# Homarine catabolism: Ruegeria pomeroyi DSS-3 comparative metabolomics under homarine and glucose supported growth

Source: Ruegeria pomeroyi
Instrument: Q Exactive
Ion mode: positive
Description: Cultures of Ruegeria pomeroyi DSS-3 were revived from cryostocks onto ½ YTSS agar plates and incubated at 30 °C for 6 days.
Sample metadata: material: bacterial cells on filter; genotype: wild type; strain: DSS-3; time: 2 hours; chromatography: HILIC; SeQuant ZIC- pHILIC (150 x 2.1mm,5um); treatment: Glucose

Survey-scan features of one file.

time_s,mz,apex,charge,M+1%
572,580.5589,6.4e4,-,-
572,524.5604,5.5e4,-,-
572,88.0642,4.1e4,-,-
572,550.5625,3.8e4,-,-
572,608.5593,3.7e4,-,-
572,794.5697,3.0e4,-,-
572,554.5364,2.7e4,-,-
572,528.5546,2.6e4,-,-
572,154.0445,2.0e4,-,-
572,114.0665,1.8e4,-,-
573,365.5504,1.2e5,-,-
573,714.5656,7.7e4,-,-
573,474.5529,4.7e4,-,-
573,548.0662,3.5e4,-,-
573,661.0624,3.4e4,-,-
573,105.0449,3.1e4,-,-
573,604.5640,2.7e4,-,-
573,123.0443,2.3e4,-,-
573,115.0951,2.2e4,-,-
573,419.0534,1.5e4,-,-
574,421.5490,9.2e4,-,-
574,606.5612,3.5e4,-,-
574,115.0869,3.1e4,-,-
574,469.5597,2.0e4,-,-
574,876.5683,1.9e4,-,-
574,507.0455,1.8e4,-,-
574,234.0411,1.7e4,-,-
575,364.5518,1.1e5,-,-
575,558.0515,6.5e4,-,-
575,162.0955,5.6e4,-,-
575,130.0501,4.0e4,-,-
575,556.5344,3.3e4,-,-
575,607.5604,3.0e4,-,-
575,84.0450,3.0e4,-,-
575,139.1231,2.7e4,-,-
575,735.9927,2.5e4,-,-
575,67.0298,1.7e4,-,-
576,61.0404,1.5e5,-,-
576,664.0579,9.4e4,-,-
576,659.0646,3.3e4,-,-
576,306.0486,2.1e4,-,-
576,193.1588,1.9e4,-,-
576,329.2797,1.8e4,-,-
576,149.1173,1.7e4,-,-
577,718.0220,1.1e5,-,-
577,422.5475,4.3e4,-,-
577,158.9812,2.8e4,-,-
577,731.9994,2.6e4,-,-
577,249.1080,2.5e4,-,-
577,286.0444,1.8e4,-,-
577,180.1020,1.8e4,-,-
578,420.5505,1.5e5,-,-
578,722.0166,6.8e4,-,-
578,666.0549,4.8e4,-,-
578,222.1126,4.5e4,-,-
578,873.5728,3.8e4,-,-
578,106.0529,3.2e4,-,-
578,504.0127,1.9e4,-,-
578,217.1072,1.5e4,-,-
579,397.0447,5.5e4,-,-
579,874.5716,3.5e4,-,-
579,156.0325,2.5e4,-,-
580,722.0521,3.9e4,-,-
580,875.5703,3.8e4,-,-
580,148.1121,2.7e4,-,-
581,95.0190,2.4e4,-,-
581,237.1961,2.4e4,-,-
582,555.5353,2.9e4,-,-
582,73.0655,2.8e4,-,-
582,181.9990,2.7e4,-,-
582,65.0268,2.1e4,-,-
583,169.0357,1.6e5,-,-
583,183.0346,3.7e4,-,-
583,121.0763,1.7e4,-,-
583,100.0511,1.6e4,-,-
584,156.9841,6.6e4,-,-
584,724.0132,3.0e4,-,-
584,211.1693,1.7e4,-,-
585,184.0969,3.7e4,-,-
585,156.1020,3.7e4,-,-
585,164.1365,2.6e4,-,-
585,325.1064,1.7e4,-,-
585,60.0674,2.3e4,-,-
585,103.0871,2.1e4,-,-
585,111.0808,2.1e4,-,-
585,198.1280,1.7e4,-,-
586,230.1023,6.8e4,-,-
586,248.1259,2.0e4,-,-
586,164.9599,1.7e4,-,-
586,185.1285,1.7e4,-,-
586,199.1806,1.5e4,-,-
587,133.0762,1.8e4,-,-
588,167.1067,1.5e4,-,-
588,180.1020,1.5e4,-,-
589,275.1754,1.8e4,-,-
590,269.1109,5.3e4,-,-
590,642.2173,1.7e4,-,-
591,98.9847,6.3e4,-,-
591,166.0864,1.6e4,-,-
592,200.0077,3.8e4,-,-
592,391.9607,3.5e4,1,29
592,367.0711,2.1e4,-,-
592,193.1337,2.0e4,-,-
593,99.0558,1.6e5,-,-
593,182.0330,1.5e5,-,-
593,122.0715,1.4e5,-,-
593,84.0563,1.4e5,-,-
593,198.0107,1.4e5,-,-
593,194.0098,1.4e5,-,-
593,126.0664,1.3e5,-,-
593,181.0115,1.3e5,-,-
593,99.0922,1.3e5,-,-
593,146.0925,1.3e5,-,-
593,151.0975,1.3e5,-,-
593,145.0973,1.2e5,-,-
593,100.0510,1.1e5,-,-
593,114.0666,1.0e5,-,-
593,124.1003,1.0e5,-,-
593,196.0069,9.8e4,-,-
593,89.0351,9.0e4,-,-
593,125.0711,9.0e4,-,-
593,150.1027,7.4e4,-,-
593,138.0662,7.3e4,-,-
593,103.0507,6.9e4,-,-
593,76.0764,6.9e4,-,-
593,132.0769,6.8e4,-,-
593,91.0508,5.6e4,-,-
593,85.0403,5.4e4,-,-
593,119.0826,5.3e4,-,-
593,109.0764,5.0e4,-,-
593,108.0562,4.9e4,-,-
593,168.0691,4.8e4,-,-
593,206.1031,4.8e4,-,-
593,133.0609,4.7e4,-,-
593,154.9803,4.6e4,-,-
593,209.9874,4.6e4,-,-
593,130.0613,4.5e4,-,-
593,127.0504,4.5e4,-,-
593,152.9832,4.5e4,-,-
593,113.1077,4.3e4,-,-
593,153.0770,4.1e4,-,-
593,244.1181,3.8e4,-,-
593,180.0875,3.6e4,-,-
593,211.9844,3.4e4,-,-
593,157.0973,3.2e4,-,-
593,143.1544,3.1e4,-,-
593,139.0503,3.0e4,-,-
593,162.1124,2.9e4,-,-
593,200.0437,2.9e4,-,-
593,226.1075,2.8e4,-,-
593,269.9766,2.8e4,-,-
593,114.0553,2.7e4,-,-
593,172.0969,2.5e4,-,-
593,115.0505,2.4e4,-,-
593,198.0046,2.3e4,-,-
593,127.0617,2.3e4,-,-
593,60.0674,2.2e4,-,-
593,159.1130,2.2e4,-,-
593,198.1237,2.2e4,-,-
593,168.9609,2.1e4,-,-
593,198.9652,2.1e4,-,-
593,82.0658,2.0e4,-,-
593,166.9570,1.8e4,-,-
593,142.1169,1.7e4,-,-
593,244.1909,1.7e4,-,-
593,151.0867,1.7e4,-,-
593,279.1189,1.6e4,-,-
593,291.0928,1.6e4,-,-
594,385.1289,1.4e5,-,-
594,291.0217,2.4e4,-,-
594,234.1853,2.3e4,-,-
594,211.1694,2.0e4,-,-
594,205.1184,2.0e4,-,-
594,245.0955,1.9e4,-,-
594,143.0038,1.5e4,-,-
595,269.0398,5.4e4,-,-
595,161.0962,4.2e4,-,-
595,250.9879,4.0e4,-,-
595,256.1656,2.5e4,-,-
595,261.0969,2.3e4,-,-
595,313.1758,2.2e4,-,-
595,355.3684,1.8e4,-,-
595,325.0352,1.8e4,-,-
595,235.0925,1.6e4,-,-
596,184.0303,6.2e4,-,-
596,256.2635,3.1e4,-,-
596,346.0549,3.1e4,-,-
596,200.9623,1.8e4,-,-
596,186.0763,1.8e4,-,-
596,155.0872,1.7e4,-,-
596,166.0500,1.7e4,-,-
597,203.0527,1.2e5,-,-
597,117.1138,5.0e4,-,-
597,96.9223,3.0e4,-,-
598,80.9485,1.4e5,-,-
598,153.0904,5.1e4,-,-
598,82.9456,4.7e4,-,-
598,292.0355,4.2e4,-,-
598,552.8710,1.7e4,-,-
598,295.9270,1.6e4,-,-
